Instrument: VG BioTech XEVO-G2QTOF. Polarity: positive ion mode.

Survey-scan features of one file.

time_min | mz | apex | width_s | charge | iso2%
8.18 | 156.992 | 1.9e2 | 4 | - | -
8.19 | 128.108 | 1.2e2 | 2 | - | -
8.20 | 325.241 | 2.9e2 | 1 | - | -
8.20 | 90.508 | 2.2e2 | 6 | - | -
8.20 | 163.037 | 2.0e2 | 2 | - | -
8.20 | 110.019 | 2.1e2 | 6 | - | -
8.20 | 141.983 | 1.2e2 | 2 | - | -
8.21 | 325.230 | 1.8e2 | 1 | - | -
8.21 | 182.962 | 1.8e2 | 4 | - | -
8.21 | 186.977 | 1.1e2 | 2 | - | -
8.21 | 113.015 | 2.4e2 | 1 | - | -
8.21 | 297.240 | 2.1e2 | 5 | - | -
8.21 | 188.958 | 1.5e2 | 1 | - | -
8.22 | 279.231 | 1.9e2 | 3 | - | -
8.22 | 251.197 | 1.5e2 | 2 | - | -
8.22 | 160.099 | 1.3e2 | 2 | - | -
8.22 | 227.207 | 1.1e2 | 2 | - | -
8.23 | 139.989 | 3.1e2 | 2 | - | -
8.23 | 90.505 | 2.7e2 | 5 | - | -
8.23 | 163.041 | 2.4e2 | 2 | - | -
8.23 | 111.518 | 2.1e2 | 3 | - | -
8.23 | 110.022 | 1.9e2 | 7 | - | -
8.24 | 227.202 | 1.5e2 | 2 | - | -
8.24 | 113.020 | 1.3e2 | 2 | - | -
8.24 | 91.504 | 1.8e2 | 3 | - | -
8.25 | 131.535 | 1.3e2 | 2 | - | -
8.25 | 158.957 | 2.1e2 | 4 | - | -
8.25 | 251.201 | 1.6e2 | 3 | - | -
8.26 | 153.127 | 1.8e2 | 2 | - | -
8.26 | 142.123 | 2.1e2 | 7 | - | -
8.26 | 171.101 | 1.3e2 | 2 | - | -
8.28 | 186.981 | 1.7e2 | 2 | - | -
8.28 | 130.009 | 1.4e2 | 2 | - | -
8.28 | 149.928 | 1.3e2 | 2 | - | -
8.28 | 213.183 | 1.3e2 | 2 | - | -
8.28 | 113.016 | 2.0e2 | 3 | - | -
8.29 | 90.503 | 3.2e2 | 2 | - | -
8.29 | 140.995 | 1.4e2 | 2 | - | -
8.29 | 171.102 | 1.4e2 | 1 | - | -
8.29 | 199.171 | 2.7e2 | 1 | - | -
8.29 | 188.957 | 1.9e2 | 1 | - | -
8.29 | 130.052 | 1.2e2 | 5 | - | -
8.30 | 111.116 | 1.8e2 | 4 | - | -
8.30 | 224.165 | 1.7e2 | 4 | - | -
8.30 | 165.982 | 1.2e2 | 6 | - | -
8.31 | 111.118 | 1.6e2 | 3 | - | -
8.32 | 142.127 | 1.2e2 | 4 | - | -
8.34 | 186.981 | 2.5e2 | 3 | - | -
8.34 | 148.060 | 1.6e2 | 2 | - | -
8.34 | 141.986 | 1.3e2 | 3 | - | -
8.35 | 297.244 | 3.0e2 | 5 | - | -
8.35 | 163.037 | 2.4e2 | 10 | - | -
8.35 | 140.994 | 1.5e2 | 3 | - | -
8.35 | 251.161 | 1.2e2 | 3 | - | -
8.36 | 171.150 | 1.2e2 | 5 | - | -
8.36 | 188.962 | 1.2e2 | 5 | - | -
8.36 | 158.962 | 3.5e2 | 1 | - | -
8.37 | 443.309 | 1.6e2 | 3 | - | -
8.37 | 169.979 | 1.5e2 | 7 | - | -
8.37 | 227.200 | 1.2e2 | 3 | - | -
8.38 | 113.016 | 2.6e2 | 4 | - | -
8.38 | 188.952 | 1.2e2 | 2 | - | -
8.38 | 281.246 | 3.2e2 | 9 | - | -
8.38 | 110.020 | 2.3e2 | 7 | - | -
8.38 | 148.059 | 1.2e2 | 3 | - | -
8.38 | 149.929 | 2.2e2 | 1 | - | -
8.38 | 142.121 | 2.1e2 | 6 | - | -
8.38 | 223.989 | 1.8e2 | 3 | - | -
8.39 | 199.169 | 1.5e2 | 3 | - | -
8.40 | 147.931 | 1.9e2 | 11 | - | -
8.40 | 188.956 | 1.5e2 | 1 | - | -
8.40 | 195.995 | 1.2e2 | 4 | - | -
8.40 | 190.961 | 1.2e2 | 2 | - | -
8.40 | 140.993 | 1.1e2 | 2 | - | -
8.40 | 279.232 | 3.5e2 | 4 | - | -
8.40 | 130.050 | 1.9e2 | 3 | - | -
8.40 | 281.251 | 1.8e2 | 2 | - | -
8.40 | 211.169 | 1.4e2 | 3 | - | -
8.41 | 156.991 | 2.1e2 | 2 | - | -
8.41 | 112.516 | 1.4e2 | 1 | - | -
8.42 | 297.240 | 2.7e2 | 3 | 1 | -
8.42 | 281.240 | 1.4e2 | 1 | - | -
8.42 | 131.532 | 2.1e2 | 1 | - | -
8.42 | 158.985 | 1.2e2 | 5 | - | -
8.42 | 91.501 | 1.7e2 | 4 | - | -
8.43 | 111.525 | 2.2e2 | 1 | - | -
8.44 | 171.147 | 1.4e2 | 2 | - | -
8.44 | 199.169 | 1.4e2 | 6 | - | -
8.44 | 91.504 | 2.2e2 | 2 | - | -
8.44 | 353.204 | 1.4e2 | 3 | - | -
8.44 | 281.245 | 3.0e2 | 2 | - | -
8.44 | 335.193 | 1.4e2 | 1 | - | -
8.44 | 190.959 | 1.3e2 | 3 | - | -
8.45 | 113.014 | 2.4e2 | 2 | - | -
8.45 | 188.956 | 1.8e2 | 2 | - | -
8.45 | 186.180 | 1.4e2 | 2 | - | -
8.45 | 353.210 | 1.2e2 | 2 | - | -
8.45 | 139.988 | 3.6e2 | 7 | - | -
8.45 | 140.992 | 2.0e2 | 2 | - | -
8.45 | 342.302 | 1.8e2 | 1 | - | -
8.45 | 186.985 | 1.5e2 | 2 | - | -
8.45 | 295.223 | 1.4e2 | 1 | - | -
8.46 | 284.908 | 1.5e2 | 1 | - | -
8.46 | 253.213 | 1.2e2 | 4 | - | -
8.46 | 171.143 | 1.8e2 | 1 | - | -
8.47 | 112.518 | 2.5e2 | 2 | - | -
8.47 | 147.928 | 1.4e2 | 1 | - | -
8.47 | 213.183 | 1.4e2 | 2 | - | -
8.47 | 128.948 | 1.2e2 | 5 | - | -
8.48 | 335.200 | 1.5e2 | 1 | - | -
8.48 | 91.502 | 1.3e2 | 4 | - | -
8.48 | 89.505 | 1.1e2 | 3 | - | -
8.48 | 163.039 | 2.5e2 | 5 | - | -
8.48 | 141.982 | 2.0e2 | 9 | - | -
8.48 | 476.283 | 1.4e2 | 1 | - | -
8.48 | 156.989 | 1.3e2 | 4 | - | -
8.48 | 213.148 | 1.6e2 | 4 | - | -
8.48 | 195.991 | 1.6e2 | 3 | - | -
8.48 | 176.091 | 1.2e2 | 4 | - | -
8.49 | 131.534 | 1.5e2 | 3 | - | -
8.49 | 115.963 | 1.2e2 | 3 | - | -
8.49 | 295.227 | 1.1e2 | 6 | - | -
8.51 | 102.032 | 1.6e2 | 2 | - | -
8.51 | 113.020 | 1.6e2 | 4 | - | -
8.51 | 94.045 | 1.5e2 | 3 | - | -
8.51 | 181.120 | 1.5e2 | 6 | - | -
8.52 | 279.236 | 2.6e2 | 3 | - | -
8.52 | 223.986 | 1.8e2 | 5 | - | -
8.52 | 518.331 | 1.4e2 | 1 | - | -
8.52 | 140.992 | 1.4e2 | 3 | - | -
8.54 | 227.200 | 1.8e2 | 4 | - | -
8.54 | 211.168 | 1.2e2 | 2 | - | -
8.54 | 297.246 | 2.4e2 | 4 | - | -
8.55 | 149.932 | 1.4e2 | 1 | - | -
8.56 | 131.530 | 1.7e2 | 2 | - | -
8.56 | 223.992 | 1.4e2 | 9 | - | -
8.56 | 251.197 | 1.4e2 | 6 | - | -
8.56 | 564.401 | 2.3e2 | 2 | - | -
8.57 | 184.991 | 2.2e2 | 2 | - | -
8.57 | 147.930 | 2.1e2 | 3 | - | -
8.57 | 353.266 | 1.1e2 | 3 | - | -
8.57 | 297.238 | 2.2e2 | 1 | - | -
8.57 | 90.497 | 1.3e2 | 2 | - | -
8.58 | 195.996 | 1.5e2 | 2 | - | -
8.58 | 279.228 | 2.5e2 | 2 | - | -
8.58 | 131.534 | 1.5e2 | 4 | - | -
8.58 | 186.986 | 1.8e2 | 3 | - | -
8.59 | 139.987 | 3.5e2 | 3 | - | -
8.59 | 281.248 | 2.1e2 | 4 | - | -
8.59 | 251.204 | 1.4e2 | 1 | - | -
8.59 | 163.039 | 1.9e2 | 4 | - | -
8.59 | 227.204 | 1.8e2 | 1 | - | -
8.59 | 149.930 | 1.2e2 | 1 | - | -
8.60 | 130.049 | 2.1e2 | 4 | - | -
8.60 | 186.958 | 1.4e2 | 4 | - | -
8.60 | 148.058 | 1.4e2 | 1 | - | -
8.60 | 213.185 | 1.1e2 | 2 | - | -
8.60 | 142.122 | 3.4e2 | 3 | - | -
8.60 | 91.504 | 1.7e2 | 3 | - | -
8.60 | 102.032 | 1.1e2 | 2 | - | -
8.61 | 251.140 | 1.1e2 | 2 | - | -
8.61 | 276.202 | 1.5e2 | 1 | - | -
8.61 | 297.248 | 1.7e2 | 3 | - | -
8.61 | 102.035 | 1.1e2 | 3 | - | -
8.62 | 297.243 | 1.6e2 | 2 | - | -
8.63 | 156.992 | 1.8e2 | 3 | - | -
8.63 | 279.228 | 1.8e2 | 4 | - | -
8.63 | 213.189 | 1.5e2 | 2 | - | -
8.63 | 131.535 | 1.2e2 | 2 | - | -
8.63 | 279.239 | 2.5e2 | 2 | - | -
8.63 | 128.106 | 1.6e2 | 2 | - | -
8.63 | 141.982 | 1.4e2 | 1 | - | -
8.64 | 297.237 | 1.3e2 | 2 | - | -
8.64 | 128.949 | 1.2e2 | 4 | - | -
8.65 | 138.056 | 1.3e2 | 1 | - | -
8.65 | 149.930 | 1.3e2 | 4 | - | -
8.66 | 223.986 | 1.8e2 | 5 | - | -
8.66 | 110.020 | 1.3e2 | 5 | - | -
8.66 | 186.980 | 2.8e2 | 4 | - | -
8.66 | 156.987 | 1.4e2 | 5 | - | -
8.69 | 244.230 | 1.7e2 | 3 | - | -
8.70 | 113.016 | 2.1e2 | 8 | - | -
8.70 | 110.023 | 1.2e2 | 4 | - | -
8.70 | 112.516 | 1.5e2 | 3 | - | -
8.71 | 199.171 | 1.4e2 | 1 | - | -
8.71 | 91.499 | 1.3e2 | 2 | - | -
8.71 | 90.502 | 2.7e2 | 1 | - | -
8.71 | 171.146 | 1.2e2 | 5 | - | -
8.71 | 227.201 | 1.5e2 | 2 | - | -
8.71 | 293.216 | 1.4e2 | 3 | - | -
8.71 | 130.051 | 1.2e2 | 5 | - | -
8.71 | 195.998 | 1.2e2 | 2 | - | -
8.72 | 182.963 | 1.9e2 | 1 | - | -
8.72 | 132.532 | 1.4e2 | 3 | - | -
8.72 | 130.964 | 1.2e2 | 1 | - | -
8.72 | 143.959 | 1.2e2 | 1 | - | -
8.72 | 163.036 | 2.0e2 | 1 | - | -
8.72 | 335.202 | 2.0e2 | 2 | - | -
8.73 | 279.234 | 3.2e2 | 5 | - | -
8.73 | 149.930 | 1.4e2 | 1 | - | -
